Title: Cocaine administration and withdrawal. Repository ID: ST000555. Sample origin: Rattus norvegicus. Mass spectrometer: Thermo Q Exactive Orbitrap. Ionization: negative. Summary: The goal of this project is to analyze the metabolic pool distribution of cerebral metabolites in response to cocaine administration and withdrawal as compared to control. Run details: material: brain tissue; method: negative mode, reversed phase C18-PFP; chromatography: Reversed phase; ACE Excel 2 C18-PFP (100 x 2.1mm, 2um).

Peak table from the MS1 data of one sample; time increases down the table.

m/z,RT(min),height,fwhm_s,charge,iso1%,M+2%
935.9,5.37,1.9e4,3,-,-,-
693.0,5.37,1.9e4,3,-,-,-
921.9,5.37,1.8e4,2,-,-,-
748.6,5.37,1.8e4,2,-,-,-
203.0,5.37,1.8e4,3,-,-,-
391.6,5.37,1.5e4,3,-,-,-
787.8,5.37,1.5e4,3,-,-,-
171.1,5.37,1.5e4,5,-,-,-
701.6,5.37,1.5e4,3,-,-,-
789.3,5.38,3.6e4,3,-,-,-
725.1,5.38,3.5e4,2,-,-,-
731.5,5.38,3.1e4,4,-,-,-
627.3,5.38,3.1e4,5,-,-,-
715.5,5.38,2.8e4,5,-,-,-
390.2,5.38,2.8e4,3,-,-,-
881.1,5.38,2.7e4,2,-,-,-
397.1,5.38,2.7e4,3,-,-,-
703.3,5.38,2.3e4,2,-,-,-
574.5,5.38,2.2e4,3,-,-,-
143.2,5.38,2.1e4,2,-,-,-
613.3,5.38,1.9e4,2,-,-,-
993.1,5.38,1.8e4,2,-,-,-
579.0,5.38,1.7e4,2,-,-,-
389.2,5.38,1.7e4,3,-,-,-
405.4,5.38,1.6e4,3,-,-,-
261.2,5.38,1.6e4,3,-,-,-
712.8,5.38,1.5e4,2,-,-,-
364.4,5.38,1.5e4,3,-,-,-
819.6,5.38,1.4e4,3,-,-,-
665.3,5.38,1.4e4,3,-,-,-
955.4,5.38,1.0e4,2,-,-,-
723.4,5.38,9.1e3,3,-,-,-
611.2,5.39,4.1e4,2,-,-,-
839.8,5.39,4.1e4,2,-,-,-
683.1,5.39,3.0e4,2,-,-,-
919.0,5.39,2.9e4,2,-,-,-
689.3,5.39,2.9e4,4,-,-,-
971.6,5.39,2.2e4,2,-,-,-
392.2,5.39,2.2e4,3,-,-,-
423.2,5.39,2.2e4,5,-,-,-
517.7,5.39,1.9e4,3,-,-,-
958.7,5.39,1.5e4,3,-,-,-
402.0,5.39,1.4e4,2,-,-,-
264.2,5.39,1.3e4,2,-,-,-
441.5,5.39,1.1e4,3,-,-,-
121.1,5.39,7.3e3,3,-,-,-
778.1,5.40,2.3e4,3,-,-,-
962.1,5.40,1.8e4,3,-,-,-
592.8,5.40,3.1e4,4,-,-,-
626.2,5.40,2.4e4,2,-,-,-
636.5,5.40,2.2e4,4,-,-,-
956.3,5.40,2.1e4,5,-,-,-
447.5,5.40,1.9e4,2,-,-,-
347.4,5.40,1.8e4,5,-,-,-
622.4,5.40,1.8e4,1,-,-,-
733.5,5.40,1.6e4,3,-,-,-
423.7,5.40,1.5e4,1,-,-,-
335.3,5.40,1.2e4,7,-,-,-
902.4,5.41,3.7e4,3,1,44,-
459.5,5.41,3.2e4,1,-,-,-
901.3,5.41,1.7e4,3,-,-,-
551.3,5.41,1.1e4,3,-,-,-
507.6,5.41,7.6e3,3,-,-,-
251.5,5.41,6.7e3,3,-,-,-
888.3,5.41,3.2e4,5,-,-,-
683.5,5.41,2.5e4,2,-,-,-
646.6,5.41,2.0e4,2,-,-,-
427.3,5.41,2.0e4,2,-,-,-
699.6,5.41,1.8e4,5,-,-,-
391.0,5.41,8.2e3,3,-,-,-
524.2,5.42,3.4e4,2,-,-,-
115.2,5.42,2.3e4,3,-,-,-
718.6,5.42,2.3e4,4,-,-,-
685.1,5.42,2.1e4,4,-,-,-
914.3,5.42,2.1e4,2,-,-,-
740.3,5.42,1.6e4,2,-,-,-
600.6,5.42,1.0e4,4,-,-,-
716.8,5.43,3.2e4,2,-,-,-
897.8,5.43,3.0e4,2,-,-,-
616.6,5.43,2.3e4,7,-,-,-
439.0,5.43,1.7e4,2,-,-,-
369.0,5.43,1.7e4,2,-,-,-
249.3,5.43,1.6e4,5,-,-,-
720.7,5.43,1.3e4,3,-,-,-
209.2,5.43,1.2e4,5,-,-,-
166.9,5.43,9.7e3,2,-,-,-
435.3,5.43,2.9e4,2,-,-,-
747.8,5.43,2.5e4,3,-,-,-
225.2,5.43,2.4e4,3,-,-,-
781.3,5.43,1.5e4,5,-,-,-
894.7,5.43,1.5e4,2,-,-,-
314.3,5.43,1.3e4,2,-,-,-
211.3,5.43,1.3e4,3,-,-,-
368.4,5.44,3.8e4,2,-,-,-
937.9,5.44,3.6e4,3,-,-,-
912.6,5.44,2.2e4,2,-,-,-
959.6,5.44,2.1e4,2,-,-,-
836.3,5.44,1.7e4,2,-,-,-
227.3,5.44,1.5e4,3,-,-,-
852.7,5.45,3.8e4,4,-,-,-
